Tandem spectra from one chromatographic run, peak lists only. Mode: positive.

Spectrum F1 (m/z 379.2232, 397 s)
123.0784 78
131.9812 78
133.0651 87
147.0196 119
157.0172 80
157.0639 73
173.9440 90
175.0135 999
176.0021 91
176.0242 143
177.0195 65
181.0322 93
189.9315 76
190.0260 66
193.0260 118
196.1158 80
206.0970 68
209.1182 80
215.0616 69
257.0642 83
257.1741 109
291.1427 66

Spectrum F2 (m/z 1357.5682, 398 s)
231.0628 42
309.1942 46
337.1051 203
353.0841 51
381.2055 44
496.1584 41
727.1505 41
798.3717 47
808.9268 41
917.4568 56
964.8070 47
1029.3563 42
1044.5413 63
1098.8191 47
1105.4946 54
1134.7246 44
1161.9525 63
1277.5751 49
1352.5804 54
1353.6207 72
1354.6399 49
1357.5743 999

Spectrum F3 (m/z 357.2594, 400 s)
91.0531 72
95.0487 70
105.0335 999
105.0695 49
109.0595 60
109.1027 57
115.0076 79
119.0835 51
145.1009 66
149.0616 190
155.0709 75
163.0746 361
165.0901 59
165.1527 48
177.0941 95
205.0182 102
227.0721 45
230.0842 72
313.3683 46
321.2247 50
333.2563 72
357.2606 511

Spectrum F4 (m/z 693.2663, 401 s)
133.0863 50
337.1038 50
351.1191 692
352.1272 142
365.1339 999
366.1353 239
367.1444 72

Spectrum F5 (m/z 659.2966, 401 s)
149.0590 126
163.0756 85
289.1173 101
337.1056 133
345.1793 999
346.1808 199

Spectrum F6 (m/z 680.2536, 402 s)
337.1031 164
338.1043 41
351.1190 999
352.1201 175
365.1350 284
366.1382 67

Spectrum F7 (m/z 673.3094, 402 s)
149.0609 89
163.0759 75
289.1125 66
345.1781 999
346.1824 128
351.1176 161

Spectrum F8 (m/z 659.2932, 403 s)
149.0592 175
163.0744 81
289.1145 54
337.1024 171
345.1779 999
346.1798 159
351.1188 57

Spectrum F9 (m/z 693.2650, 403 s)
133.0859 70
177.1098 44
291.2346 53
351.1194 699
352.1205 176
365.1349 999
366.1357 214
367.1393 46

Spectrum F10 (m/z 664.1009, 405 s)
89.0601 94
121.0664 68
131.0683 84
133.0853 481
144.0739 80
165.0924 78
175.0937 71
177.1110 396
199.1226 92
221.1381 182
247.2052 318
283.1740 96
291.2305 228
292.2334 109
327.1993 82
335.2567 91
337.1042 806
338.1047 168
351.1194 999
352.1225 213
407.2022 93
451.2295 111

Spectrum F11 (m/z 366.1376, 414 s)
76.9545 148
105.0318 955
117.0697 133
126.9574 91
136.9226 97
143.0576 182
156.0856 119
166.0824 151
172.9448 128
197.0133 273
199.0157 115
208.0299 110
215.0183 104
219.0164 169
229.9895 134
251.0112 104
319.0338 103
327.1615 170
366.1384 999

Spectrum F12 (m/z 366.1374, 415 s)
78.0406 467
105.0320 999
163.0045 418
163.0756 374
185.0165 374
203.0789 408
220.1438 369
327.2054 413
340.1087 281
345.1907 285

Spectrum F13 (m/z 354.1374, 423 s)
105.0331 999
106.0379 106
163.0746 637
164.0784 82
199.0427 166
239.0749 70
303.0685 157
325.0930 81
343.1009 210
344.1058 46

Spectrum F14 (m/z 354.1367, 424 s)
105.0333 999
106.0352 47
163.0740 440
164.0779 61
199.0444 138
303.0681 56
325.0899 45
343.1049 59

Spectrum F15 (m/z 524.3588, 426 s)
105.0333 336
163.0745 784
164.0778 82
177.1111 42
293.1180 160
294.1179 44
354.1369 603
355.1363 221
383.1316 114
384.1336 53
487.1576 999
488.1594 429
489.1592 242
490.1602 44

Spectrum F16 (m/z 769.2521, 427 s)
163.0738 52
365.1355 91
399.1131 122
417.1212 44
427.1044 999
428.1094 214
445.1158 373
446.1180 93

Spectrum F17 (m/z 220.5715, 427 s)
105.0340 782
106.0376 73
128.9626 44
153.9906 44
159.0467 44
160.9900 191
161.9979 41
163.0743 70
179.0025 422
180.0056 44
197.0106 398
198.0120 58
202.0132 52
212.9831 50
215.0206 999
215.1635 51
216.0304 51

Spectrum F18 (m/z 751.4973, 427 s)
133.0863 153
149.0577 43
163.0747 64
175.0951 45
177.1112 112
199.1238 41
221.1364 41
243.1284 43
261.2203 69
305.2444 93
309.1897 42
327.2016 54
365.1313 83
411.1286 999
412.1270 237
413.1239 152
743.4910 52
749.4387 78
749.4977 156
751.5062 213

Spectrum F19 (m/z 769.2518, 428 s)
133.0849 79
177.1121 47
291.2296 43
323.0789 55
365.1349 94
366.1362 51
399.1107 100
427.1051 999
428.1068 242
429.1143 44
445.1159 579
446.1184 119

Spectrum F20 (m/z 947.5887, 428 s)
133.0876 32
134.0879 43
177.1107 38
291.1692 26
305.1920 25
365.1376 124
417.0748 29
487.7395 25
556.2741 26
586.7521 26
602.7972 26
603.9448 26
607.4280 37
615.2646 33
645.2712 26
675.7923 32
705.7946 37
943.6272 159
944.6432 69
945.6354 31
945.6768 29
947.5908 999

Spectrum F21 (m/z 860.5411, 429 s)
133.0883 24
163.0719 31
177.1096 42
185.0757 14
204.0433 14
221.1399 24
225.1807 13
243.0949 14
245.1922 19
265.1604 15
291.2274 15
341.1900 15
365.1311 34
517.2623 17
517.3676 23
659.7799 15
839.6100 14
856.5681 39
857.5500 17
857.5895 31
858.5182 24
860.5404 999

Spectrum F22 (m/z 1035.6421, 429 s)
109.0253 32
131.0724 39
178.1137 45
353.1731 35
365.1382 95
369.1896 46
553.2159 40
617.3635 47
691.2169 33
691.3082 302
692.3145 108
693.3187 131
694.3361 44
709.3271 154
710.3383 84
711.3443 50
737.2936 34
1015.6609 50
1031.6713 101
1032.6984 178
1033.6862 41
1035.6427 999

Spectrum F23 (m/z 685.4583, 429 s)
87.0449 201
89.0617 270
121.0658 215
133.0860 933
175.0920 226
177.1113 674
210.1144 227
221.1390 325
232.1255 242
261.2179 285
283.1715 162
296.1910 173
305.2496 507
307.2607 160
341.1920 199
341.2556 192
362.1272 620
365.1324 380
366.1392 252
671.4921 216
683.4307 999
685.4551 394

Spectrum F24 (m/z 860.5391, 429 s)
131.0684 16
133.0851 21
220.1219 20
292.2297 24
300.2825 17
337.1627 18
365.1378 46
381.2283 18
515.1559 17
515.2221 18
516.3754 18
517.2513 28
518.3847 28
521.3149 21
529.2253 20
739.7950 32
856.5475 19
856.5981 23
857.5408 34
858.0223 16
858.5408 22
860.5396 999

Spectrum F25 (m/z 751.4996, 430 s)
131.0710 82
133.0862 261
163.0771 133
177.1130 322
221.1350 85
261.2222 72
262.2291 64
283.1745 89
291.2341 80
305.2476 92
349.2697 108
365.1356 165
371.2291 60
411.1284 999
412.1305 374
413.1302 207
429.1356 80
441.2654 61
743.4985 72
747.5621 68
749.5065 176
751.5102 593

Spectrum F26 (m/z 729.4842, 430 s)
117.0892 48
133.0846 160
177.1132 130
221.1398 85
223.1636 45
261.2184 103
262.2196 84
265.1585 66
305.2471 179
350.2798 47
353.2111 60
365.1369 178
366.1422 70
382.1145 72
383.1127 117
384.1063 152
387.2798 101
389.2673 83
397.2336 48
407.2057 45
727.4586 999
729.4751 252

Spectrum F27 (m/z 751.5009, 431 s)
133.0845 484
163.0745 106
177.1108 359
191.1080 141
219.1227 102
221.1408 145
235.1339 83
291.2300 250
305.2446 96
317.2441 108
336.2647 129
362.1240 93
365.1365 155
366.1375 101
397.2416 127
409.1600 343
410.1590 83
411.1262 999
412.1338 246
731.5333 119
749.5035 511
751.5114 719

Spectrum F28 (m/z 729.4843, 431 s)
133.0857 70
177.1109 137
227.1284 42
305.2468 79
365.1320 115
366.1374 48
383.1066 50
727.3443 44
727.4598 999

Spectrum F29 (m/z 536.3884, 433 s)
105.0334 339
133.0856 492
134.0880 72
163.0751 533
177.1124 286
183.2070 73
195.1259 77
221.1409 122
301.1075 318
301.2051 72
302.1112 72
362.1266 999
363.1270 160
365.1358 117
381.1029 82
382.1055 81
399.1101 188
503.1359 411
504.1418 244
521.1453 161
522.1600 88
534.3517 79

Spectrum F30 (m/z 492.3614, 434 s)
89.0588 217
105.0318 139
124.0872 129
133.0852 985
146.0947 77
149.1307 91
166.0896 181
177.1116 999
221.1316 119
231.0344 76
265.1696 79
279.2239 92
291.2246 75
301.1111 89
331.1750 80
333.1840 110
362.1245 84
365.1412 121
375.1937 115
377.3253 76
443.2800 75
472.2886 81

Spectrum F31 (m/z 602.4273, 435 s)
133.0864 96
177.1114 109
221.1399 47
261.1093 174
365.1340 999
366.1377 183

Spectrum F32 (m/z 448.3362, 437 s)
85.0984 110
89.0607 423
90.0675 103
105.0345 83
124.0828 78
131.0698 178
133.0856 999
134.0886 185
149.0625 109
151.1025 89
155.1014 82
163.0750 151
177.1106 486
221.1411 102
236.0713 94
239.1466 77
262.1862 83
267.1143 86
283.0984 178
335.4125 84
433.1860 211
437.2365 83

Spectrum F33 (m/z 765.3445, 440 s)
365.1349 999
366.1389 250
423.1971 399
424.1992 74

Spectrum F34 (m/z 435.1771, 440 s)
123.1149 73
135.0819 73
153.0908 92
163.0125 53
166.9129 60
182.0626 65
185.0440 54
199.0446 54
215.0978 53
233.0773 54
247.1255 74
249.1515 51
251.1250 73
287.1201 82
288.1800 61
379.1555 55
379.1785 92
406.1152 52
415.1883 196
416.1825 64
433.2027 92
435.1744 999

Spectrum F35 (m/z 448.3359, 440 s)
89.0611 142
105.0346 275
111.1167 52
124.0792 62
133.0850 319
135.0088 44
149.0591 999
150.0627 106
163.0775 156
177.1104 146
193.0843 134
195.0812 57
221.0545 52
221.1377 94
261.0976 45
265.1633 60
283.0947 55
289.1634 57
333.1865 67
379.1561 45
433.1984 70
437.2339 73

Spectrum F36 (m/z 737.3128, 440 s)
261.1064 119
337.1046 984
338.1078 163
365.1370 100
379.1508 111
381.1299 109
393.1727 51
423.1975 999
424.1994 265

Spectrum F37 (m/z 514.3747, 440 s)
89.0607 237
117.0915 93
131.0670 73
133.0854 999
155.0988 59
175.0976 142
177.1109 798
178.1163 59
183.2114 99
188.1019 74
221.1376 198
233.0773 81
239.1476 82
265.1618 60
266.1661 54
283.1767 124
315.2862 90
316.1837 57
327.2001 62
333.1848 82
377.2131 123
419.2254 61

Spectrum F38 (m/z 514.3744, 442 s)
89.0594 101
103.0402 48
117.0928 50
124.0774 102
131.0676 64
133.0855 999
161.1219 54
166.0904 48
175.0953 72
177.1113 679
199.0919 87
221.1369 158
239.1493 57
261.2242 52
265.1646 60
271.2648 55
283.1770 95
289.1585 56
333.1855 92
353.2137 51
415.2517 53
443.3406 58

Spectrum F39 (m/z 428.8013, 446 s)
89.0596 843
133.0845 801
134.0896 181
177.1124 999
221.1383 335
222.1415 160
283.1721 275
287.1464 244
309.1951 150
309.2823 192
318.7022 132
324.3228 363
325.3295 165
333.1853 457
337.9817 129
351.3010 132
357.2155 174
375.1953 183
393.2047 278
393.3548 129
406.7576 131
413.2973 149

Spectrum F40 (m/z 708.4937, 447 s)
365.1341 400
366.1394 112
367.1412 24
708.4943 999

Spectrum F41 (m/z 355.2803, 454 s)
98.9788 60
105.0325 142
109.0984 66
123.0431 91
147.0474 90
147.0865 102
161.0922 84
183.1339 64
189.0922 93
191.0702 90
195.0340 59
201.1610 104
204.0554 65
213.0644 75
243.1125 98
273.0500 70
301.2017 82
320.1994 69
337.2279 74
348.2663 81
349.1717 63
355.2792 999

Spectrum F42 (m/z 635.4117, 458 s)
147.1168 23
148.0878 17
184.0702 18
227.1250 17
231.1000 21
262.2221 16
284.1215 27
296.1890 17
337.1019 187
338.1071 25
339.1084 23
341.2541 17
355.2854 23
417.2748 18
428.7487 18
575.3990 29
576.4205 19
591.3792 45
632.4223 86
633.4219 348
633.5223 17
635.4107 999

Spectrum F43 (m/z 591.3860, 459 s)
97.1004 19
102.0557 21
106.0518 23
131.0798 21
180.9850 20
186.1077 19
247.0948 20
267.0465 25
298.2706 22
310.1642 23
337.1043 44
365.1323 23
398.2057 22
411.3655 26
503.3320 27
531.3868 35
547.3432 35
547.3812 25
548.3580 22
589.3175 23
589.3893 333
591.3853 999

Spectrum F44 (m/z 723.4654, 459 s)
105.0360 15
121.0642 16
135.0765 20
145.0671 12
157.0993 13
227.1264 15
247.2057 35
251.0882 12
337.8207 12
355.2759 22
379.1466 12
399.3133 16
423.2109 18
526.4178 12
575.2621 12
602.2113 12
624.4412 12
664.4683 17
679.4238 22
721.5067 106
721.5723 16
723.4652 999

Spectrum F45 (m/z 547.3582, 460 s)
105.0330 36
128.1506 32
210.1524 31
229.1335 32
231.0721 35
233.0742 133
233.1750 36
257.0961 29
296.1873 30
305.1642 39
307.0789 36
335.9656 35
337.1041 418
338.1028 137
379.1387 60
423.1846 31
487.3664 47
503.3202 37
505.3403 30
510.3671 37
545.3620 426
547.3575 999

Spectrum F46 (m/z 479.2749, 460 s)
89.0599 45
133.0857 79
136.9997 424
147.0196 85
155.0112 42
191.0088 247
200.9930 142
219.0043 999
220.0075 59
237.0142 89
293.0765 41
349.1419 46

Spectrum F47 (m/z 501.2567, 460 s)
158.9798 23
215.0419 236
233.0550 47
261.1085 29
269.0514 26
271.0672 24
287.0683 20
315.0595 41
327.1326 63
343.1327 67
345.1429 48
371.1230 165
372.1176 26
389.1294 76
399.1892 99
401.2052 116
427.1822 190
428.1912 21
445.1950 328
446.1961 81
499.3557 30
501.2573 999

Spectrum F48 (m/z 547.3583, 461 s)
97.0676 35
99.0779 34
105.0353 59
111.0774 41
175.1327 39
226.0967 39
233.0732 61
261.1038 61
262.1086 36
291.2263 60
311.2539 52
337.1028 301
338.1012 66
338.1374 53
389.2649 41
393.1697 33
503.3234 88
507.7993 33
529.3765 54
544.1984 36
545.3654 665
547.3588 999

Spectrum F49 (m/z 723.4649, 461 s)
125.0990 19
177.1152 19
240.1550 22
277.1408 26
291.2347 25
337.0983 23
355.2803 54
365.1331 35
394.2121 21
427.2061 21
501.3869 22
551.3782 19
562.8606 24
579.3640 26
623.3843 19
663.4714 43
664.4594 25
679.4229 46
720.5048 22
721.2303 19
721.4893 191
723.4647 999

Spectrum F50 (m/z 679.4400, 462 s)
184.0705 50
337.1033 314
338.1081 90
355.2795 42
365.1340 777
366.1385 171
445.2250 39
677.4718 134
679.4352 999

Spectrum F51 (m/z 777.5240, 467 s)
355.2805 922
356.2842 184
389.1687 45
445.2308 999
446.2362 218
447.2352 41

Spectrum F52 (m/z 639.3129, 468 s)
325.1977 999
326.2008 184
337.1036 830
338.1067 145

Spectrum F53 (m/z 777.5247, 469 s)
355.2808 928
356.2846 200
445.2309 999
446.2347 220

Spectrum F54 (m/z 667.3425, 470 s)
325.1968 635
326.2005 131
355.2788 194
356.2842 57
365.1338 999
366.1364 170
663.4599 151
664.4668 457
665.4761 194

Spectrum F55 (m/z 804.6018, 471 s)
89.0613 204
121.0685 93
131.0686 108
133.0869 999
134.0859 124
161.1180 95
177.1109 596
197.2294 184
221.1344 89
227.1247 101
286.2859 182
309.1852 128
327.1988 105
397.2458 92
445.2262 358
446.2345 128
461.2202 89
500.1743 98
503.2395 469
787.5810 226
788.5818 155
804.5977 512

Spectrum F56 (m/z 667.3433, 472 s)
325.1969 661
326.1996 98
355.2802 159
365.1331 999
366.1371 213
663.4631 47
664.4688 195
665.4682 69

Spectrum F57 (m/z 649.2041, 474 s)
149.0596 158
337.1032 999
338.1071 154
365.1366 64
527.1680 219
528.1669 67
647.4148 81
649.2048 405

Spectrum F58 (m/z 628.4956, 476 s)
105.0337 54
133.0856 157
149.0598 267
163.0753 46
164.0782 46
177.1125 77
261.1051 227
311.2533 86
325.1965 999
326.2000 137
337.1029 350
338.1030 102
339.1068 52
395.3669 71
396.3715 40
399.3560 48
409.1266 223
413.3793 74
427.3511 58
507.1968 91
628.4936 46

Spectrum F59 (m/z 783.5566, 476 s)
355.2803 999
356.2840 201
451.2633 330
452.2672 62

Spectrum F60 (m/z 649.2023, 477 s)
149.0593 282
150.0630 31
337.1035 719
338.1063 96
527.1643 69
649.2018 999

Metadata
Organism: Homo sapiens
Acquired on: maXis
Study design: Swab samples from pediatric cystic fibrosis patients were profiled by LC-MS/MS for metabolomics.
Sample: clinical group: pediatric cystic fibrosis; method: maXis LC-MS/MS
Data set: Pediatric CF samples
Keywords: Cystic fibrosis, pediatric
